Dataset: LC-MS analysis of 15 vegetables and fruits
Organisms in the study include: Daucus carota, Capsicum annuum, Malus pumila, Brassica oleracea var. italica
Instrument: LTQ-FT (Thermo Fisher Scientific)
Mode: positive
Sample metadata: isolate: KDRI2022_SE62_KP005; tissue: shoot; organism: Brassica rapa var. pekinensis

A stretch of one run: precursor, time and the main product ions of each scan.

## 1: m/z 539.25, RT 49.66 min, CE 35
160.94 7
199.06 5
207.17 7
209.25 6
212.98 8
214.97 6
244.94 11
255.06 21
263.58 6
273.09 38
275.17 4
291.18 100
357.24 5
359.08 4
364.21 6
369.36 6
376.13 7
392.21 7
399.34 4
419.20 10
459.27 5
482.91 4
485.23 12
493.30 6
503.29 25
511.39 4
521.09 59
522.45 4

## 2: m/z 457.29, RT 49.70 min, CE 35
202.91 2
208.05 3
209.06 3
275.12 2
297.21 1
333.40 3
341.19 4
344.60 3
371.03 2
395.55 2
397.13 3
400.26 3
411.82 2
413.15 100
414.18 3
421.09 7
425.31 1
427.37 2
439.25 23
440.29 3
448.78 5

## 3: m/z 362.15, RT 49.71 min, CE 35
117.11 2
129.90 4
132.02 5
143.92 5
154.06 24
158.94 17
159.94 69
161.97 3
169.01 9
171.00 78
174.98 61
175.99 9
187.16 3
189.07 49
197.00 4
215.09 29
219.01 5
233.02 77
275.18 25
287.06 4
288.28 67
289.15 100
290.10 18
299.08 6
301.05 2
316.22 7
321.02 2
344.23 6

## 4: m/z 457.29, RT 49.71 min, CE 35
207.97 12
209.13 23
210.04 34
275.17 12
285.01 11
293.19 9
305.02 19
311.40 32
316.88 12
342.35 12
371.31 15
387.15 10
391.41 22
394.25 39
395.00 23
399.17 13
400.16 16
413.93 99
414.60 67
415.21 42
422.25 59
426.49 11
438.91 12
440.26 100
441.10 31
442.21 42
442.84 26
448.54 11

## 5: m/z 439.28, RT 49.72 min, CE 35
239.11 1
257.18 2
275.21 9
293.17 2
340.99 4
363.28 3
365.10 1
381.22 1
385.23 2
386.19 4
395.16 1
403.22 17
404.27 14
421.17 100
422.05 4
422.86 3
431.08 1

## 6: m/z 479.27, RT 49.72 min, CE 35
150.99 2
314.27 4
315.14 3
317.07 1
332.20 15
333.27 14
346.22 6
351.23 3
363.22 35
364.14 2
391.23 1
392.46 2
409.23 4
416.44 1
425.37 3
426.30 3
434.30 4
443.35 11
444.30 8
461.29 65
462.28 100
463.29 5

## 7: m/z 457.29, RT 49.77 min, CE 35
209.21 4
232.90 3
239.31 1
261.15 4
269.85 2
310.22 4
325.06 2
326.64 2
341.05 13
363.49 5
370.18 4
371.23 4
382.24 2
383.00 2
397.30 2
403.15 2
410.75 3
412.38 2
413.15 100
414.32 8
415.34 4
421.23 11
425.16 2
434.55 3
439.21 19
440.26 4
441.01 3
449.24 2

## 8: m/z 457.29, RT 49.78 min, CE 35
260.21 24
275.12 30
296.14 11
310.42 17
311.35 22
325.30 11
327.77 30
342.10 39
343.49 15
351.14 12
352.37 11
357.20 21
364.15 11
376.62 21
386.90 11
394.54 12
404.38 15
408.71 35
413.13 24
414.36 100
415.31 16
422.25 42
440.22 99
441.59 39
443.96 10
448.87 31
449.48 16
452.23 24

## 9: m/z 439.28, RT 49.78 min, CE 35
130.00 1
146.99 1
241.29 1
257.19 3
275.15 7
293.18 3
341.25 2
363.29 2
385.15 1
386.18 4
394.28 1
395.99 2
403.21 18
404.14 17
421.16 100
422.30 5
429.64 2
430.38 2

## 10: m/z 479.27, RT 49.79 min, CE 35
150.96 2
168.96 3
314.35 2
315.19 2
316.90 1
332.27 11
333.28 14
346.15 6
350.81 1
351.45 2
363.24 37
374.15 1
391.21 1
409.37 4
425.34 2
426.27 2
434.38 6
443.29 11
444.32 11
445.34 1
461.33 64
462.29 100
463.27 6

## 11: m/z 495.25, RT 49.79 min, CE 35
166.91 3
172.03 4
295.28 2
316.12 2
321.32 11
335.26 6
338.21 2
340.94 7
342.23 5
343.05 2
353.36 2
367.12 2
379.22 23
415.15 2
416.13 4
425.21 4
433.29 4
437.11 2
441.52 4
451.30 6
452.36 7
459.05 7
459.94 3
463.14 2
467.03 4
477.25 100
478.24 71
488.96 2

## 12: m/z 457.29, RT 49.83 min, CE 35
182.88 9
208.00 10
209.12 23
210.06 27
292.87 19
298.26 22
310.62 20
311.35 9
332.99 17
341.07 9
343.39 13
371.94 11
381.13 10
389.07 12
394.68 21
400.53 20
412.31 16
413.86 40
414.78 12
415.38 11
422.11 9
427.90 9
429.06 14
440.20 100
441.21 17
449.08 14
450.19 15
452.25 23

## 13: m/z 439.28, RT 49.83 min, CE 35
128.97 1
257.17 3
275.13 9
292.38 1
293.10 2
341.24 7
363.20 1
365.17 1
385.65 1
386.38 3
395.21 1
403.22 19
404.19 15
421.19 100
422.13 6
422.84 4
430.34 3
432.85 1

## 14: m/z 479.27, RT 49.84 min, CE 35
151.02 2
168.92 1
314.45 1
315.31 1
332.27 11
333.24 16
346.25 8
351.32 4
363.23 35
364.23 2
381.04 2
391.19 1
399.75 2
409.27 5
418.20 2
425.29 3
426.34 4
434.33 3
435.24 5
443.33 13
444.30 10
461.25 62
462.26 100
463.32 5

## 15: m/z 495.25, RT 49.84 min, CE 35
275.22 6
289.31 4
318.09 6
321.24 11
330.27 3
335.26 7
337.20 3
339.06 3
342.16 4
348.33 4
349.27 11
364.45 6
379.15 51
405.26 5
408.44 4
410.38 5
416.10 19
423.06 5
433.14 4
434.26 4
447.33 5
451.06 10
457.34 6
459.39 6
477.25 100
478.27 62
479.76 19
492.98 5

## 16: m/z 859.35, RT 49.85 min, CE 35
513.31 2
741.20 2
766.23 2
773.30 3
783.24 9
809.55 1
810.27 6
815.25 7
824.20 1
827.20 100
841.19 4
842.27 11

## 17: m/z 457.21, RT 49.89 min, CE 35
149.26 3
151.11 5
173.14 9
191.08 16
207.11 4
208.99 72
239.01 5
243.63 3
249.26 7
255.06 3
274.83 6
295.22 3
296.23 4
311.02 3
325.10 3
355.24 3
357.05 2
367.35 6
369.21 3
395.19 9
403.51 3
413.21 100
421.04 14
429.09 3
439.23 28
440.14 3
442.60 7
447.95 7

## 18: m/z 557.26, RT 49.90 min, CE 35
171.20 3
217.20 3
227.50 3
238.97 3
256.25 5
291.14 44
308.62 5
309.33 6
369.16 4
383.34 4
385.39 3
387.20 3
394.90 4
448.39 4
477.00 10
477.69 3
494.29 3
496.82 3
503.12 6
510.93 11
512.58 11
521.02 16
522.76 7
529.02 7
538.41 33
539.15 100
544.79 4
547.99 12

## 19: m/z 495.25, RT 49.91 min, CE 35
184.10 5
222.17 8
235.99 4
247.11 5
300.28 8
321.19 21
328.21 4
335.12 12
340.21 13
340.86 4
341.97 4
348.98 4
379.18 11
387.41 9
416.15 5
433.24 7
435.28 5
437.33 5
441.16 5
445.57 9
449.38 5
451.02 78
462.56 4
465.02 5
477.08 100
478.04 42
483.32 7
495.49 6

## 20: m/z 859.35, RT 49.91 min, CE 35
671.17 2
692.56 1
704.48 1
719.37 2
741.27 2
766.50 2
773.25 4
783.34 9
798.12 3
809.20 1
810.16 6
815.09 4
824.83 1
827.31 100
831.46 1
840.38 1
842.20 18

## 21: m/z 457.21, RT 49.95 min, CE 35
135.01 2
145.10 3
147.14 6
149.14 3
151.11 6
173.05 3
191.09 40
209.01 100
230.99 2
267.12 3
272.09 2
281.15 2
296.24 1
316.89 3
327.23 2
333.06 1
353.17 1
393.10 4
395.20 9
413.12 10
421.13 11
429.35 1
432.21 2
438.98 21
441.33 2
444.89 3
448.51 2
457.48 2

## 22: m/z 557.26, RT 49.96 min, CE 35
171.07 2
227.16 2
229.34 2
275.17 2
291.06 61
308.85 4
324.98 2
355.06 2
381.41 3
387.32 6
394.10 5
395.17 7
436.21 2
455.54 2
459.25 5
477.08 10
497.12 3
503.33 6
510.24 2
511.21 5
520.42 13
521.16 14
527.10 3
532.97 3
538.41 17
539.03 100
540.09 10
548.21 5

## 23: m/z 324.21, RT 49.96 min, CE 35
129.90 3
130.96 3
148.05 1
149.04 1
176.06 3
177.09 2
212.12 3
250.28 1
251.07 5
263.16 1
268.13 100
277.08 2
278.09 25
279.18 2
306.12 1
308.22 1
309.14 3

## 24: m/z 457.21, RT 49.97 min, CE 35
136.23 7
137.09 6
146.90 11
148.16 6
151.16 11
152.10 7
164.06 9
174.10 8
191.10 16
192.07 62
208.35 9
209.09 71
210.08 100
275.36 6
296.26 10
372.25 5
396.30 11
412.27 9
413.26 11
414.18 5
422.13 14
423.34 6
437.95 14
440.18 63
441.32 12
446.48 7
448.91 12
449.99 6

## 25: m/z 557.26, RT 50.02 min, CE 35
165.28 2
207.20 1
245.34 1
273.22 2
291.10 17
297.26 1
309.29 1
315.23 2
322.52 2
341.32 2
359.58 2
395.33 3
399.27 2
425.03 4
427.27 2
431.33 2
434.90 1
458.82 3
464.72 2
493.07 2
497.32 2
503.04 3
511.03 6
521.05 11
522.39 2
524.22 3
538.99 100
540.12 2

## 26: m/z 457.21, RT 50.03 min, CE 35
136.00 7
148.05 5
148.91 8
151.08 8
152.07 4
164.06 6
165.15 3
173.43 7
174.23 4
191.03 30
192.14 32
205.28 4
209.01 90
210.02 100
275.39 5
295.16 4
310.12 2
377.08 2
390.64 8
396.08 17
411.87 7
413.91 3
415.71 2
422.11 26
439.02 5
440.14 47
443.55 4
451.78 6

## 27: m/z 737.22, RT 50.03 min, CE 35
207.09 10
219.12 2
263.00 4
351.08 14
369.06 100
371.40 1
395.89 3
423.32 1
445.38 1
469.69 3
471.09 3
498.39 1
521.18 2
558.34 4
568.93 2
575.13 3
583.35 5
616.54 2
625.88 2
634.97 1
641.12 3
690.43 1
702.65 2
707.73 2
709.64 1
718.30 1
719.29 4
723.24 3

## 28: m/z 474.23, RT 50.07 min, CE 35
243.18 12
312.30 24
327.10 61
335.23 63
338.40 37
358.03 20
369.34 18
370.87 24
374.79 32
376.22 14
379.44 16
384.63 26
393.16 25
399.15 41
401.49 26
415.12 31
429.44 29
437.12 17
442.40 12
445.03 11
446.32 18
456.26 100
457.64 81
460.38 18
464.58 55
465.31 27
466.18 21
474.19 15

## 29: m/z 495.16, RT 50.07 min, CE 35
224.45 1
247.08 2
289.29 1
305.09 1
332.14 2
339.24 2
340.05 1
342.21 4
365.10 3
375.08 2
379.52 2
409.11 3
410.28 10
437.54 1
447.29 2
449.28 4
451.16 100
456.00 3
459.20 2
465.20 2
467.54 3
471.23 1
476.10 2
477.28 8
478.26 2
483.60 3

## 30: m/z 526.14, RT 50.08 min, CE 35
160.01 100
237.90 2
249.77 1
274.27 1
307.11 1
316.34 3
323.20 2
339.16 1
348.11 3
364.24 1
367.18 1
379.42 2
396.92 6
464.45 1
466.23 2
480.30 2
490.24 1
494.50 2
507.74 5
508.50 6
509.34 2
516.61 3

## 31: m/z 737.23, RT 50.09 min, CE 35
207.08 12
208.84 1
253.29 2
255.15 1
303.15 1
320.94 3
351.12 10
369.00 100
403.20 1
405.18 1
413.34 2
418.25 2
431.27 2
494.97 2
536.87 1
538.66 2
565.16 1
574.09 4
625.21 2
638.48 1
651.23 2
677.08 4
686.23 2
701.22 5
716.34 1
718.45 4
719.31 5

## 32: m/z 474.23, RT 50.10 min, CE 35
179.10 14
181.18 61
222.27 19
248.15 16
252.87 30
262.09 79
274.33 15
289.23 63
307.20 40
308.33 15
313.21 73
316.56 31
355.34 16
376.07 33
378.32 23
387.40 20
400.32 16
410.30 38
430.04 100
433.30 55
438.18 19
445.78 32
456.33 96
457.43 15
460.15 42
465.59 47
468.06 50

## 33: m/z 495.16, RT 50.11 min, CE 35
340.22 1
376.27 1
392.19 1
400.00 1
409.37 6
410.27 10
411.30 2
414.11 2
447.50 1
448.86 1
451.11 100
453.18 1
459.46 2
465.81 2
467.43 2
477.16 3
481.35 1

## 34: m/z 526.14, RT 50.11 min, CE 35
159.98 100
203.94 1
273.06 1
274.29 2
286.10 1
288.99 1
307.16 3
315.26 1
319.36 1
333.20 2
348.15 2
364.24 6
367.09 3
379.04 3
396.89 5
432.30 3
448.23 1
451.09 2
466.93 1
467.82 1
477.07 2
477.83 2
490.45 1
494.32 3
494.98 5
508.30 7
509.52 4
514.14 5

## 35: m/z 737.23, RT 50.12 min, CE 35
207.14 11
219.03 3
263.11 2
275.20 1
282.23 1
291.20 1
305.03 2
333.14 2
351.12 16
369.10 100
386.44 1
413.20 1
415.44 1
479.97 3
503.31 2
558.74 1
568.43 2
574.63 8
615.50 3
645.73 3
672.13 1
692.97 2
697.32 2
700.51 1
718.10 5
719.03 2
719.63 5
724.23 2

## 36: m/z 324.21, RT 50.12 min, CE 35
129.90 1
212.05 3
251.02 3
268.13 100
278.05 13
309.20 2

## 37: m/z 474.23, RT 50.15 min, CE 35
146.29 24
185.06 13
223.18 10
248.11 18
255.31 11
268.37 18
282.25 11
284.94 30
289.22 18
302.04 50
313.05 37
323.12 27
335.25 41
350.90 10
352.85 31
364.42 16
379.99 24
380.98 21
382.78 25
397.04 43
410.01 35
427.89 21
429.87 100
433.90 11
456.10 34
457.16 61
459.93 35

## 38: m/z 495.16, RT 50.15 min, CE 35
230.78 2
269.26 1
305.06 3
325.17 1
333.39 1
340.46 1
347.12 1
409.17 4
410.20 10
411.16 4
413.23 1
422.29 2
451.10 100
467.12 2
476.37 2
477.38 4
480.22 1
480.96 3
485.84 2
486.71 1

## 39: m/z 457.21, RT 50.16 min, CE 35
173.04 5
190.96 15
192.02 18
193.07 15
209.00 21
209.96 9
211.07 23
267.30 6
269.23 6
297.23 5
311.09 4
338.20 4
339.16 4
351.42 5
361.35 7
395.14 4
413.13 4
415.26 7
418.33 4
423.07 20
436.28 4
437.59 7
438.81 5
440.30 8
441.01 100
446.79 4
448.20 13
449.85 10

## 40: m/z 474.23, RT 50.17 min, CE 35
196.73 9
259.01 11
282.21 6
293.27 17
299.16 27
307.15 17
308.36 8
313.23 100
316.97 12
319.26 8
321.44 7
356.36 14
367.32 21
385.44 17
393.05 8
400.67 6
421.35 14
427.30 10
433.81 17
434.59 15
437.35 25
439.15 12
443.11 27
445.24 11
457.04 95
458.15 68
466.11 56
467.12 12

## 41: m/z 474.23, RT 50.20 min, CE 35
148.83 6
155.07 7
176.81 9
193.23 6
214.16 13
269.07 7
274.20 10
282.26 7
283.07 9
285.37 12
293.31 16
299.20 27
313.09 78
315.96 19
344.40 7
345.41 13
369.26 8
379.01 13
383.10 11
397.11 16
401.15 12
413.76 19
415.34 13
448.23 9
457.21 100
458.46 83
459.12 13
465.66 40

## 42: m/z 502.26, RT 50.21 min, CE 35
191.13 20
208.89 16
259.88 1
283.11 1
320.97 1
356.26 2
359.27 1
377.54 3
395.08 4
403.15 9
416.25 1
420.87 18
421.75 1
438.91 76
446.23 2
456.80 100
459.21 1
464.24 2
482.16 2
482.78 2
484.08 3

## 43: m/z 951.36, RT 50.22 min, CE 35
409.21 7
433.09 2
451.17 56
469.29 6
492.90 9
495.13 7
511.36 19
523.49 2
639.25 4
679.40 3
683.26 4
684.31 8
725.37 3
734.27 7
743.35 6
799.45 2
821.18 6
834.92 5
863.01 100
865.35 6
907.14 34
919.63 3
951.55 3

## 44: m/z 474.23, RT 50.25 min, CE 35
183.08 16
192.92 11
242.00 15
281.24 10
285.60 12
296.23 7
299.19 29
311.26 12
313.13 100
314.41 15
316.87 6
327.22 12
337.24 6
347.08 9
351.00 7
359.21 6
373.12 14
383.08 7
394.97 9
399.92 10
401.08 6
412.88 8
429.27 6
435.53 11
448.13 11
457.29 30
458.01 15
461.14 13

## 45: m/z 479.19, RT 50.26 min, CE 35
231.12 3
245.11 2
271.08 3
289.06 7
375.19 2
393.22 7
417.31 2
435.21 100

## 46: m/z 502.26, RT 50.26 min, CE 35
191.05 30
208.93 19
331.35 1
394.94 4
402.93 5
410.71 2
415.75 2
421.00 22
438.39 12
439.08 100
456.83 81
463.84 2
466.10 3
484.33 1
485.10 1
493.90 2

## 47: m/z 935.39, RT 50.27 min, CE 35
392.65 13
424.14 13
478.54 9
510.99 18
550.29 10
738.40 51
747.46 30
772.27 20
801.14 36
805.51 24
836.44 8
846.83 80
849.28 14
880.21 100
891.54 12
898.19 15
906.19 39
915.63 80
917.20 82

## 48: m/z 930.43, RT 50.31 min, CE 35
418.08 65
617.46 38
633.66 20
759.41 22
822.21 100
826.32 20

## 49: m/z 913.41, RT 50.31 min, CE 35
425.08 16
527.05 12
529.24 29
543.07 19
640.46 12
715.97 30
751.14 30
753.82 63
815.52 44
847.15 100
899.57 39

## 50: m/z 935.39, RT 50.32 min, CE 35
357.29 19
392.91 14
399.97 25
479.15 16
495.21 16
771.11 72
773.41 100
847.30 13
851.13 36
873.07 44
881.12 25
891.50 13
903.03 24
916.40 57

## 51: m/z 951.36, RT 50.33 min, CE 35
361.26 6
375.15 5
391.14 7
409.08 12
451.15 100
493.25 20
495.21 23
609.16 8
687.62 10
722.17 6
723.60 9
730.49 19
784.61 6
789.54 11
821.34 37
862.99 92
879.38 8
906.82 45
918.90 10
